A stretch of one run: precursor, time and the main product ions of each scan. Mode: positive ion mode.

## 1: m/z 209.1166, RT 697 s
121.0947	3
135.0967	11
139.0641	39
149.1273	4
153.0896	100
163.1103	5
165.1876	3
181.1037	4
191.0992	12

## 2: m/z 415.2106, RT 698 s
119.0896	100
127.0672	6
133.0780	12
247.1681	8
259.1772	5
277.1667	10
279.2228	6
295.2097	38
301.2510	7
302.2515	13
303.3080	4
355.3098	5
357.4363	4
359.2527	13
369.1743	6
371.3031	4
383.4044	8
397.3723	35

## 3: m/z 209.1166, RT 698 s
121.0773	4
135.0790	10
139.0544	35
149.1083	4
151.1407	5
153.0510	100
163.1724	6
165.1268	5
191.0956	12

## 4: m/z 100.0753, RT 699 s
57.0159	6
69.0650	100
83.0670	6

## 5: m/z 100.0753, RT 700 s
56.0286	44
56.9967	41
68.0928	37
71.0913	100
73.0830	9
74.0675	5
74.9765	13
88.0453	6
88.9679	6
90.9074	6

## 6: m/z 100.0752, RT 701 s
59.0707	7
69.0664	100
71.0531	13

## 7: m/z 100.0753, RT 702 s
55.0554	5
57.0152	16
67.0332	3
68.9709	100
71.0468	17
72.0344	25
83.0495	5
89.0955	4

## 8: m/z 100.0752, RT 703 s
69.0057	100
70.0951	9
71.0868	31
74.9750	7
81.0904	5
89.0509	3

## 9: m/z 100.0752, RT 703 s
54.9754	14
56.9636	100
67.0776	23
75.0264	21
83.1058	31
84.0349	14

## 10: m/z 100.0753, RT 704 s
56.0487	10
56.9997	22
72.1043	100
81.1103	30
82.0135	13
83.1165	31
84.0436	13
88.0516	4

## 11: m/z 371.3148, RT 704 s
111.1450	13
129.1216	50
147.0974	37
241.2140	35
259.2729	100
310.9558	9
339.3506	18
352.7155	3
353.3654	8
355.2030	3

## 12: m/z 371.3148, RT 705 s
111.0869	14
129.0860	48
147.0648	36
241.1684	36
259.2270	100
311.1290	5
339.2864	17
353.3194	8
355.2038	3

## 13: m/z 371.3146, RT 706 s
111.1284	14
129.1111	50
147.0827	37
241.2011	37
259.2602	100
311.0458	6
339.3402	14
353.2962	8

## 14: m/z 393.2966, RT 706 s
281.2421	100
347.3037	6
349.1795	3
361.2982	5
375.3473	11
387.2554	3
389.2756	3

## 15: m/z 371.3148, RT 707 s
111.1357	14
129.0962	50
147.0790	38
241.1980	37
259.2496	100
311.0696	6
339.3058	12
353.2967	6
355.1732	4

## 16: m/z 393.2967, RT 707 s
281.2706	100
335.4088	3
347.2813	7
361.1836	4
375.3768	9
389.3873	3

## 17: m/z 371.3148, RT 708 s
111.1187	13
129.1026	46
147.0941	34
241.1910	35
259.2696	100
311.0607	5
339.3421	13
353.3395	6
355.1061	4

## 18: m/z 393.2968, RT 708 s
281.2496	100
335.3595	4
347.2336	4
361.3078	5
375.3036	11
387.3208	4

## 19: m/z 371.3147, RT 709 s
111.1091	13
129.0999	50
147.0790	38
241.2168	36
259.2570	100
311.0771	6
339.3325	14
353.3096	8
355.0755	5

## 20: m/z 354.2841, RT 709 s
103.1247	100
175.1114	85
337.3184	22

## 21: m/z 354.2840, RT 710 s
103.0896	100
175.0920	87
337.1764	28

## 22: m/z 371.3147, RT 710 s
111.1061	13
129.0876	49
147.0846	36
241.1707	36
259.2307	100
268.3214	5
311.0956	6
339.3071	14
353.2868	9
355.1629	5

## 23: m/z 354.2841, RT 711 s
103.1281	100
175.1050	94
337.3136	24

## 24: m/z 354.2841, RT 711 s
103.1052	100
175.1375	91
337.3240	23

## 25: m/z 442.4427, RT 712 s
424.7493	100

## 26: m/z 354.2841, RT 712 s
103.1220	100
175.1105	89
337.2981	24

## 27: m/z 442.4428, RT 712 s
188.2127	4
299.3635	30
424.7448	100

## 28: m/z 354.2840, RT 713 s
103.1048	100
175.1332	89
337.3161	22

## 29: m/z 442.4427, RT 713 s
188.2321	4
424.7822	100

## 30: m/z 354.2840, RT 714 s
103.1046	100
175.0868	86
337.3082	23

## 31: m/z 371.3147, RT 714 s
111.0947	13
129.0760	48
147.0782	36
241.1751	36
259.2469	100
268.3045	4
311.0898	8
339.3110	15
353.2766	9
355.1076	11

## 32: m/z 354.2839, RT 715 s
175.1215	100
337.3263	27

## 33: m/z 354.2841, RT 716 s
103.1130	100
175.0668	88
337.3250	25

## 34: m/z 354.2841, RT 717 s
103.1313	100
175.1202	88
337.3385	25

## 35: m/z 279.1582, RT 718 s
149.0558	39
205.0663	100
222.2580	3
223.1636	5
233.1667	5
243.2515	6
247.1065	3
261.2982	11

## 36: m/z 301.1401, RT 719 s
170.9974	10
200.9858	19
228.7964	10
243.1863	14
244.3030	16
245.1195	100
255.1812	52
256.2276	37
257.1307	82
258.2067	21
269.1805	20
270.1629	11
271.2000	32
272.2695	12
273.2740	13
282.3410	12
283.2642	43
285.2445	13

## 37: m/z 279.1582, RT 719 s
149.0652	34
205.0609	100
223.1726	4
233.2341	4
243.2896	4
261.3089	11

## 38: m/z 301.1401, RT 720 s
171.0781	8
185.1105	7
201.0071	14
241.2073	9
242.2504	8
243.2427	18
245.1588	100
255.1899	47
256.2316	41
257.1659	80
258.2689	18
268.2667	7
269.1703	23
271.3094	22
272.2603	9
273.2325	15
283.2857	65
285.2725	9

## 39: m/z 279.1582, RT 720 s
149.0767	40
205.0680	100
223.1556	5
233.2539	5
243.2360	6
261.3009	13

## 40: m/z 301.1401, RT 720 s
171.0290	10
185.0525	10
201.0494	20
227.1540	12
229.1381	9
241.1916	11
243.3014	14
245.0950	100
255.1906	64
256.2655	42
257.1500	100
258.2140	28
259.1493	9
269.2443	29
270.2924	11
271.2313	31
273.2077	17
283.2957	63

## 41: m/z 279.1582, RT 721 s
149.0677	38
201.0846	3
205.0683	100
222.2506	4
223.1693	7
233.2927	5
234.2475	4
237.1483	3
243.2919	5
247.1185	4
251.9818	4
261.2748	14

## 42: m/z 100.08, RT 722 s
54.9985	14
56.0601	13
57.0061	26
58.9877	13
69.0070	100
70.1039	28
74.9930	4
82.0599	5

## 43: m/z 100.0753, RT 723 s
56.0686	5
56.9834	24
69.0581	100
73.0764	7

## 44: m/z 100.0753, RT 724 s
55.9793	5
57.0228	6
58.0897	18
59.0915	4
67.0312	6
69.0020	100
71.0370	8
75.0780	4
81.9740	7
83.0945	11

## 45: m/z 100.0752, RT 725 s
55.9821	7
57.0724	17
59.0748	9
69.0740	100
74.9744	7
82.1087	16
83.0796	21
91.1283	4

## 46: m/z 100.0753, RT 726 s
56.0083	10
69.0531	100
70.1045	17
81.0974	5

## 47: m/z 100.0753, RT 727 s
55.0295	9
56.0013	4
58.0791	17
59.0870	3
68.0715	7
69.0560	100
70.0045	14
74.9686	4

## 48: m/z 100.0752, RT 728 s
55.0668	80
57.0670	100
67.0769	12
73.0475	7
75.0570	46
81.1096	15
87.1127	23
88.9377	12

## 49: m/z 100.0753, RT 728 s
55.0431	57
57.0107	94
71.0883	100
75.0532	20
82.0899	76
88.0875	10
88.9082	9

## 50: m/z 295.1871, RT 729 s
171.1267	5
183.0667	64
218.9746	4
232.8998	100
238.2291	9
239.2250	4
249.2795	6
251.2148	17
252.2047	6
254.2544	5
259.2809	6
263.3002	34
264.2864	12
265.1649	16
266.1711	6
277.3239	61
279.2773	8
280.2635	5

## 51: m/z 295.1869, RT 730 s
183.0624	91
232.9024	100
233.8764	6
235.1026	6
238.1961	5
249.1489	9
251.1388	15
252.2484	7
253.2630	5
259.2126	6
262.2693	8
263.2864	43
264.2737	15
265.1660	20
266.3274	7
267.2541	14
277.2954	51
280.2413	8

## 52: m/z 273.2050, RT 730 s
111.1053	4
129.0993	8
143.1013	71
161.0970	100
215.2170	5
227.1489	5
228.1928	5
229.2236	6
230.2510	4
241.2355	16
256.2941	4

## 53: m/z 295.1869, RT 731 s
171.1698	5
183.0550	100
199.2077	6
232.8803	82
237.2665	11
249.2695	9
250.1948	9
251.0742	20
254.1510	10
262.2301	8
263.2711	41
264.3046	17
265.2120	16
266.2158	8
267.2692	10
277.2842	55
279.2723	8
280.3038	11

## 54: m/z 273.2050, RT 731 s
129.1011	7
143.0826	71
161.0983	100
215.1671	4
227.2420	5
228.1649	7
229.1874	3
230.2067	4
241.1965	16
256.2713	4

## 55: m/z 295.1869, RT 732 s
183.0510	79
218.9507	8
232.8548	100
237.1922	6
249.1448	7
250.2370	8
251.1530	13
252.2338	9
253.1883	7
254.2511	6
263.2688	29
264.2241	13
265.1194	19
267.2691	12
277.2501	32
279.2453	6
280.1996	13
281.1391	5

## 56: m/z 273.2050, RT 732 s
111.0898	4
129.0378	8
143.0819	74
161.0607	100
215.1607	5
227.1658	4
228.1930	5
229.1271	5
230.2017	6
241.1990	16
256.3057	5

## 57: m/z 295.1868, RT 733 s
183.0768	56
232.9096	100
233.9434	5
235.1220	5
237.2900	7
238.2206	11
250.1889	5
251.1907	15
252.3184	8
253.1962	4
254.2849	6
263.2899	32
264.2587	12
265.2567	18
267.2737	9
277.3100	34
279.2843	7
280.3168	4

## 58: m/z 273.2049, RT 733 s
111.0980	4
129.0860	6
143.0879	71
161.0882	100
215.1999	8
227.1708	8
228.1706	6
229.1650	6
230.1786	7
241.1167	22
243.1991	4
256.3242	5

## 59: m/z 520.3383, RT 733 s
502.3216	58
502.9321	100

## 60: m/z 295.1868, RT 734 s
183.0598	55
232.8797	100
233.9285	7
237.3002	10
238.2505	10
245.2985	7
249.2930	7
250.2436	12
251.0946	17
252.1276	13
263.2586	30
264.2235	23
265.1830	28
266.2083	6
267.2358	9
277.2356	38
279.2709	8
280.2883	14

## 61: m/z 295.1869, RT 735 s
183.0942	39
218.9181	5
232.9235	100
233.9438	6
238.2461	7
245.2332	6
250.1981	8
251.0876	14
252.1807	7
254.3177	6
263.2957	27
264.2675	12
265.2066	17
266.2889	5
267.2611	7
277.2715	29
279.2044	5
280.3096	8

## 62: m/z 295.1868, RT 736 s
183.0373	28
199.2004	4
232.8990	100
233.9987	7
238.2975	8
245.2752	5
250.1999	6
251.0912	11
252.1884	6
254.2066	7
263.2797	28
264.2218	16
265.2258	18
266.2303	4
267.2428	7
277.2921	27
280.2948	8
281.3012	5

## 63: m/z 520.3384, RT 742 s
184.1151	28
460.3245	12
461.3069	4
502.5234	100

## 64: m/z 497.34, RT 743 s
478.6585	100
479.3955	30

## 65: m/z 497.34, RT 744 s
184.0908	99
185.0809	8
479.3313	100
479.9655	5

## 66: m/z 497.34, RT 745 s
184.0696	98
185.0642	8
479.3322	100
479.9886	4

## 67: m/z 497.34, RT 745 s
184.0555	48
185.0477	6
478.3676	100
479.3429	66

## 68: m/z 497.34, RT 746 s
184.1116	99
185.0816	9
479.4316	100

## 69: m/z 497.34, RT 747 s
185.1275	8
479.4205	100

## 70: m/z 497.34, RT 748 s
184.1168	88
185.0990	9
479.4234	100

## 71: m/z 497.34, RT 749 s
184.1133	100
185.0956	8
479.4206	95

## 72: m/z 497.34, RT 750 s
478.7180	100
479.4425	19

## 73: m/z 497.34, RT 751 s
184.0935	100
185.1006	8
479.4055	89

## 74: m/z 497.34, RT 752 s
184.0980	100
185.0610	10
479.4052	96

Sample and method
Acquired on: LTQ Orbitrap Velos (Thermo Scientific)
Preparation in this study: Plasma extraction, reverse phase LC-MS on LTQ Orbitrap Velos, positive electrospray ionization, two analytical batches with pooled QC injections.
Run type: pooled QC
Dataset: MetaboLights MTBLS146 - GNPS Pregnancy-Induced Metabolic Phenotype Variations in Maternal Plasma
